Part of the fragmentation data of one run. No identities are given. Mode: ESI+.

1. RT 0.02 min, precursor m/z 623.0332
331.9528/12%, 351.9644/8%, 353.9558/6%, 393.9723/22%, 413.9762/17%, 415.9718/13%, 455.9841/18%, 475.9869/21%, 477.9868/39%, 540.0062/100%, 541.0052/11%, 558.0187/33%, 559.0251/6%, 623.0312/87%

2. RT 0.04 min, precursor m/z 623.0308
289.9432/8%, 331.9531/13%, 351.9604/10%, 393.9684/21%, 413.9730/14%, 415.9710/13%, 455.9846/20%, 457.9767/7%, 475.9929/24%, 477.9886/40%, 540.0063/100%, 541.0073/14%, 558.0138/33%, 623.0320/93%

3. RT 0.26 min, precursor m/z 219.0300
102.0608/8%, 104.1120/94%, 144.0358/3%, 144.1059/100%, 145.1055/11%, 148.0571/4%

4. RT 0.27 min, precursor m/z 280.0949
104.1111/25%, 114.9022/4%, 118.0908/14%, 140.0715/8%, 146.9913/8%, 162.1118/15%, 166.0880/79%, 167.0859/6%, 214.0121/8%, 216.1147/4%, 216.1343/4%, 221.0193/100%, 222.0288/11%, 280.0990/13%

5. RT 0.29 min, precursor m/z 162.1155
102.0512/5%, 102.0955/100%, 103.0440/56%, 103.0820/5%, 103.0992/19%, 104.0472/11%, 104.0764/6%, 149.0624/10%, 162.1171/55%

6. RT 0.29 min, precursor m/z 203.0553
100.0745/6%, 114.0705/15%, 118.0899/7%, 134.9789/5%, 135.0054/12%, 144.0730/11%, 144.1040/100%, 152.0390/4%, 158.0989/5%, 184.0982/4%, 185.0648/4%

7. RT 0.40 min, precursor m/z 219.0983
102.0586/100%, 104.0547/8%, 104.1094/19%, 105.0410/9%, 114.0701/11%, 116.0364/8%, 139.0746/6%, 140.0860/7%, 144.1058/48%, 145.0971/8%, 148.0640/31%, 150.0713/9%, 186.0921/6%, 200.1005/22%

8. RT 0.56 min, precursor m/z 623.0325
289.9465/10%, 331.9570/14%, 351.9567/9%, 373.9624/8%, 393.9718/28%, 413.9825/15%, 415.9707/15%, 455.9848/20%, 475.9940/23%, 477.9892/53%, 540.0052/100%, 540.9969/11%, 558.0112/27%, 623.0309/92%

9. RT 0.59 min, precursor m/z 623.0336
331.9546/20%, 351.9595/10%, 393.9711/21%, 413.9798/17%, 415.9722/20%, 455.9874/18%, 457.9828/11%, 475.9927/26%, 477.9877/43%, 478.9904/9%, 540.0038/99%, 541.0062/11%, 558.0140/37%, 623.0314/100%

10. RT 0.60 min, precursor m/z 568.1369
136.0375/14%, 168.0171/11%, 177.0337/100%, 181.0682/9%, 185.0397/11%, 211.0661/11%, 231.0453/55%, 235.0220/26%, 243.0476/28%, 245.0618/26%, 265.0276/10%, 271.0082/9%, 306.0801/24%, 421.0774/19%

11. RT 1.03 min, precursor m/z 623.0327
329.9583/6%, 331.9521/15%, 333.9511/6%, 351.9619/11%, 393.9700/24%, 413.9728/15%, 415.9732/16%, 455.9878/18%, 475.9948/26%, 477.9873/39%, 540.0063/100%, 541.0088/15%, 558.0211/34%, 623.0327/95%

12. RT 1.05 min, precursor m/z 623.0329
289.9460/9%, 331.9504/11%, 351.9626/8%, 393.9727/23%, 413.9764/18%, 415.9743/16%, 455.9858/24%, 475.9932/26%, 477.9897/39%, 478.9833/8%, 540.0058/100%, 541.0118/15%, 558.0162/34%, 623.0320/88%

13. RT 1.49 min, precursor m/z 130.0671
103.0570/16%, 104.0635/4%, 130.0693/100%

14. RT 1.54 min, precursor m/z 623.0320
289.9438/9%, 331.9551/15%, 351.9607/11%, 393.9709/24%, 413.9773/14%, 415.9693/15%, 455.9877/18%, 475.9901/26%, 477.9898/35%, 478.9913/8%, 540.0055/100%, 541.0080/12%, 558.0182/35%, 623.0317/85%

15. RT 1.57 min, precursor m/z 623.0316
289.9461/8%, 331.9538/15%, 351.9609/9%, 393.9706/29%, 413.9755/16%, 415.9736/14%, 455.9855/17%, 457.9829/8%, 475.9901/22%, 477.9887/41%, 540.0083/100%, 541.0042/14%, 558.0180/36%, 623.0316/86%

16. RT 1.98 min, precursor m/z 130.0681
103.0541/19%, 112.0860/5%, 130.0675/100%

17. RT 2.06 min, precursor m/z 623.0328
289.9441/9%, 331.9553/16%, 333.9480/7%, 351.9594/9%, 393.9693/25%, 413.9745/16%, 415.9734/12%, 455.9877/28%, 475.9883/23%, 477.9901/38%, 540.0058/100%, 541.0048/12%, 558.0107/30%, 623.0333/89%

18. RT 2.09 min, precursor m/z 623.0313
311.9477/7%, 331.9513/16%, 351.9596/10%, 393.9696/28%, 413.9782/13%, 415.9733/13%, 455.9825/21%, 475.9924/26%, 477.9894/38%, 478.9937/8%, 540.0062/100%, 541.0110/13%, 558.0150/33%, 623.0331/88%

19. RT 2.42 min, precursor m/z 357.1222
114.1075/5%, 119.0511/6%, 140.0808/5%, 144.0711/4%, 147.0471/100%, 148.0513/14%, 217.1369/19%, 218.1206/31%, 219.1230/4%, 227.0104/9%, 260.1389/10%, 277.1135/7%, 277.1661/35%, 278.1657/8%

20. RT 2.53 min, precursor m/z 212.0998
95.0566/5%, 105.0750/4%, 109.0874/5%, 137.0369/6%, 138.0612/6%, 139.0831/7%, 140.0530/9%, 167.0618/24%, 168.0766/5%, 169.0746/7%, 178.0949/6%, 185.0179/6%, 185.0732/100%, 186.0704/12%

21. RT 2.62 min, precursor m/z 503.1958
146.0751/8%, 189.0773/10%, 193.0493/7%, 207.0941/10%, 223.0989/26%, 225.1108/18%, 226.0295/7%, 226.1145/7%, 241.1059/7%, 259.0706/8%, 301.0725/100%, 301.1133/27%, 302.0818/9%, 327.0521/8%

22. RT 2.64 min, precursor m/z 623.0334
289.9430/10%, 331.9502/12%, 351.9583/8%, 393.9661/25%, 413.9772/9%, 415.9749/14%, 416.9623/6%, 455.9881/19%, 475.9929/19%, 477.9856/36%, 540.0054/100%, 541.0068/14%, 558.0154/36%, 623.0321/82%

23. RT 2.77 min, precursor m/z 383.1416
108.0429/16%, 136.0415/100%, 138.0576/34%, 150.0556/17%, 152.0720/14%, 166.0525/35%, 184.0732/14%, 196.0616/77%, 214.0689/26%, 231.0715/13%, 273.0818/15%, 301.0841/21%, 319.0948/20%, 351.1197/62%

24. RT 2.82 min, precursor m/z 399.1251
120.0853/9%, 137.0626/8%, 138.0634/8%, 150.1037/8%, 152.0733/23%, 165.0945/100%, 171.1260/7%, 174.1092/8%, 180.0676/12%, 187.0910/7%, 189.1256/10%, 207.1392/9%, 227.0758/13%, 240.0559/7%

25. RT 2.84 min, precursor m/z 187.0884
98.0996/7%, 109.0807/5%, 126.0926/15%, 144.0494/8%, 144.0889/5%, 162.0670/7%, 187.0882/100%

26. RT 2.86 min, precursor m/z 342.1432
97.0724/8%, 105.0356/100%, 106.0317/63%, 128.0375/8%, 134.1070/7%, 174.0967/7%, 175.0894/23%, 193.0574/8%, 201.1041/9%, 213.1120/7%, 219.1688/7%, 247.1680/8%, 249.0603/7%, 327.1004/7%

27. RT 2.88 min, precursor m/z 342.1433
105.0369/100%, 106.0109/8%, 106.0357/19%, 124.0430/8%, 138.0599/5%, 150.0583/5%, 166.0843/5%, 174.1029/16%, 175.0920/9%, 177.0397/6%, 180.0639/5%, 220.1075/5%, 232.0928/5%, 327.0730/5%

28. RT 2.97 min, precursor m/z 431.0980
138.0601/5%, 153.0376/5%, 184.0759/9%, 185.1020/5%, 227.0679/4%, 231.0925/4%, 237.1460/5%, 253.1742/13%, 255.0656/100%, 256.0681/14%, 257.1263/6%, 290.1156/4%, 329.1329/4%, 429.2096/5%

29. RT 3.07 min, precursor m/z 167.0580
102.9690/5%, 107.0504/8%, 115.0084/5%, 133.0135/36%, 134.0125/7%, 135.0046/5%, 149.0502/19%, 150.0485/5%, 151.0269/100%, 152.0286/17%, 152.9993/7%, 153.0207/6%, 156.9994/14%, 167.0589/45%

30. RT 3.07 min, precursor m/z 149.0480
105.9581/5%, 106.9624/4%, 107.0045/5%, 115.0036/20%, 117.0040/8%, 120.9744/10%, 132.9824/9%, 133.0147/100%, 133.9983/5%, 134.0173/16%, 135.0125/8%

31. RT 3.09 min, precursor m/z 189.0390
133.0151/8%, 149.0467/7%, 151.0261/20%, 167.0576/20%, 169.0369/100%, 170.0383/12%

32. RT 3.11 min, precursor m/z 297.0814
225.0434/25%, 226.0470/6%, 227.0245/8%, 229.0051/5%, 248.9943/8%, 265.0146/7%, 266.9545/6%, 267.0018/55%, 268.0027/13%, 268.9957/6%, 281.0537/11%, 283.0302/100%, 284.0336/26%, 285.0297/17%

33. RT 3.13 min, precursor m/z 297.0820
121.0200/9%, 225.0435/50%, 226.0491/8%, 227.0396/11%, 247.0099/10%, 265.0161/27%, 267.0001/53%, 267.9990/13%, 268.9985/20%, 281.0576/23%, 283.0299/100%, 284.0311/39%, 285.0304/23%, 286.0173/9%

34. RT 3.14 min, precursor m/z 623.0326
289.9459/9%, 331.9537/14%, 351.9619/13%, 393.9682/29%, 413.9760/15%, 415.9721/21%, 455.9848/18%, 457.9809/9%, 475.9928/28%, 477.9869/41%, 540.0037/100%, 541.0159/13%, 558.0137/35%, 623.0315/99%

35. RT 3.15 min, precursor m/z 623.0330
289.9432/8%, 331.9513/13%, 351.9572/11%, 393.9709/27%, 413.9769/17%, 415.9715/19%, 455.9874/26%, 457.9826/7%, 475.9945/30%, 477.9868/41%, 540.0051/100%, 541.0056/11%, 558.0195/36%, 623.0322/87%

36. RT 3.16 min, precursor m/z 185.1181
107.0793/4%, 115.0100/4%, 133.0165/10%, 149.0463/8%, 150.0548/3%, 151.0037/6%, 151.0275/10%, 153.0286/4%, 160.9113/4%, 167.0575/29%, 168.0591/24%, 169.0387/100%, 170.0349/15%, 171.0320/8%

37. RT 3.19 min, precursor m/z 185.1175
96.0510/4%, 107.0359/4%, 133.0058/7%, 143.0645/4%, 149.0468/5%, 151.0253/18%, 167.0567/25%, 168.0592/4%, 168.9957/4%, 169.0364/100%, 170.0419/12%, 171.0304/9%

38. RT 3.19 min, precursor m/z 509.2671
121.0654/11%, 137.0580/14%, 149.0527/11%, 163.0833/10%, 184.0730/14%, 187.1086/15%, 208.0509/15%, 349.2141/11%, 361.1274/15%, 366.2401/91%, 491.2546/100%, 492.2675/39%, 493.2762/11%, 509.2603/33%

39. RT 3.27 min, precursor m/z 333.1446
149.0453/18%, 167.0572/100%, 168.0553/15%, 169.0389/25%, 225.0444/21%, 227.0793/12%, 227.1279/10%, 228.0919/13%, 240.0879/20%, 241.1032/16%, 242.1014/11%, 255.1127/34%, 256.1035/16%, 283.1116/12%

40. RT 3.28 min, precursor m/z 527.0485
126.0224/5%, 133.1032/4%, 145.1021/5%, 271.0614/100%, 272.0580/18%, 351.0161/19%, 352.0167/4%, 380.2098/4%, 381.1864/3%, 381.2329/4%, 382.2338/5%, 507.2372/4%, 524.2440/4%, 525.2656/7%

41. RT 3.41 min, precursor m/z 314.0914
130.0539/32%, 140.0109/17%, 162.0199/16%, 177.0321/21%, 179.0498/32%, 185.0421/17%, 191.0494/37%, 193.0671/45%, 199.0696/21%, 231.0460/100%, 233.0588/27%, 235.0203/21%, 249.0353/24%, 271.0973/19%

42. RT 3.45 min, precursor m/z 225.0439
151.0279/1%, 169.0341/2%, 171.0065/1%, 191.0039/5%, 192.0024/1%, 192.9849/1%, 196.9742/1%, 207.0337/7%, 208.0363/2%, 209.0164/6%, 210.0099/1%, 211.0083/1%, 214.9862/1%, 225.0438/100%

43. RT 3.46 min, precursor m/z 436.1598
107.0527/48%, 123.0461/62%, 126.0248/9%, 133.0692/73%, 134.0753/9%, 141.0225/23%, 147.0481/13%, 149.0640/12%, 165.0585/16%, 201.0599/9%, 243.1039/100%, 244.1031/15%, 308.1014/22%, 309.1087/9%

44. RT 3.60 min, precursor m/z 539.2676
114.0672/13%, 119.0870/17%, 148.0076/34%, 163.1535/12%, 175.1531/12%, 185.0926/17%, 199.1415/12%, 201.1259/26%, 215.1475/17%, 219.1411/15%, 271.0603/19%, 299.0920/40%, 459.3073/22%, 539.2661/100%

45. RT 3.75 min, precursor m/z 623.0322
289.9396/7%, 331.9529/11%, 351.9613/10%, 393.9693/25%, 413.9759/17%, 415.9722/15%, 455.9864/21%, 457.9796/8%, 475.9930/21%, 477.9886/40%, 540.0059/98%, 541.0112/13%, 558.0176/33%, 623.0317/100%

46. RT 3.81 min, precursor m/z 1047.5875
337.2531/12%, 462.2667/100%, 463.2706/25%, 464.2711/11%, 478.2614/29%, 479.2656/11%, 480.2766/63%, 481.2788/19%, 482.2827/6%, 496.2711/8%, 498.2881/35%, 499.2916/12%, 514.2810/8%, 516.2975/15%

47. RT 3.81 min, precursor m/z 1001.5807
319.2413/3%, 337.2516/19%, 338.2528/4%, 450.2656/17%, 451.2733/4%, 462.2660/100%, 463.2702/33%, 464.2703/9%, 480.2768/61%, 481.2807/18%, 482.2816/7%, 498.2849/21%, 499.2903/7%, 516.2973/7%

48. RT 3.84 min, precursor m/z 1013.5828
337.2515/10%, 462.2660/61%, 463.2691/17%, 464.2813/100%, 465.2846/28%, 466.2833/8%, 480.2766/92%, 481.2805/25%, 482.2884/18%, 483.2916/5%, 498.2871/20%, 499.2900/6%, 500.2973/4%, 516.2996/8%

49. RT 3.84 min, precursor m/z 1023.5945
462.2628/14%, 464.2808/100%, 465.2830/41%, 466.2803/16%, 480.2740/36%, 481.2843/15%, 482.2896/40%, 483.2927/15%, 498.2908/18%, 499.2903/6%, 500.3045/23%, 501.3042/7%, 516.3018/12%, 522.2814/6%

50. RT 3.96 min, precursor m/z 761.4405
339.2676/6%, 464.2807/100%, 465.2853/31%, 466.2814/10%, 482.2908/7%, 486.2527/3%

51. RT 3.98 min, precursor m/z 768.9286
201.1655/4%, 339.2692/5%, 464.2812/100%, 465.2843/31%, 466.2836/9%, 482.2919/7%, 502.2293/9%

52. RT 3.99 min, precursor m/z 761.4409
201.1665/3%, 339.2655/6%, 464.2811/100%, 465.2845/32%, 466.2824/10%, 482.2940/9%, 486.2514/3%

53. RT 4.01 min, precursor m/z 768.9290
201.1651/3%, 339.2675/6%, 464.2803/100%, 465.2848/30%, 466.2820/11%, 482.2929/6%, 502.2281/9%, 503.2325/3%

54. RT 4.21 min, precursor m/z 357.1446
104.0553/11%, 105.0373/100%, 105.0743/6%, 106.0431/10%, 121.0306/58%, 173.1053/14%, 174.0988/6%, 190.0905/10%, 201.1053/78%, 202.1067/12%, 219.1141/44%, 220.1021/29%, 221.0997/8%, 237.1211/23%

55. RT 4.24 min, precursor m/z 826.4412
103.0781/11%, 126.0247/5%, 175.1516/5%, 201.1677/10%, 207.0676/19%, 208.0644/12%, 215.1793/7%, 302.1435/4%, 328.1447/4%, 339.2659/12%, 464.2805/100%, 465.2863/28%, 466.2823/7%, 482.2954/4%

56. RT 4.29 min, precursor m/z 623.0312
289.9432/7%, 331.9525/13%, 351.9578/9%, 393.9724/23%, 413.9771/15%, 415.9698/13%, 455.9858/20%, 457.9852/6%, 475.9916/24%, 477.9902/39%, 540.0059/100%, 541.0103/14%, 558.0170/33%, 623.0317/97%

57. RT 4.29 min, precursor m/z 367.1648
103.0584/35%, 105.0378/42%, 105.0634/4%, 105.0759/6%, 131.0513/100%, 132.0553/12%, 157.1084/4%, 173.0992/5%, 173.1308/4%, 200.1085/5%, 201.1061/8%, 219.1149/6%, 278.2534/5%, 330.2430/5%

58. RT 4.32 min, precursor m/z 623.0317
289.9447/6%, 331.9533/11%, 351.9602/9%, 393.9695/24%, 413.9743/13%, 415.9737/13%, 455.9871/20%, 457.9821/7%, 475.9930/24%, 477.9883/36%, 540.0053/100%, 541.0099/10%, 558.0176/33%, 623.0306/90%

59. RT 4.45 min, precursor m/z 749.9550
339.2668/4%, 464.2812/100%, 465.2845/31%, 466.2822/9%, 482.2917/12%, 483.2937/4%

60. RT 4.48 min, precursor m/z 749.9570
339.2678/4%, 464.2816/100%, 465.2850/31%, 466.2841/9%, 482.2914/13%, 483.2964/4%

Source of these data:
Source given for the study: animalia
Instrument: maXis
Preparation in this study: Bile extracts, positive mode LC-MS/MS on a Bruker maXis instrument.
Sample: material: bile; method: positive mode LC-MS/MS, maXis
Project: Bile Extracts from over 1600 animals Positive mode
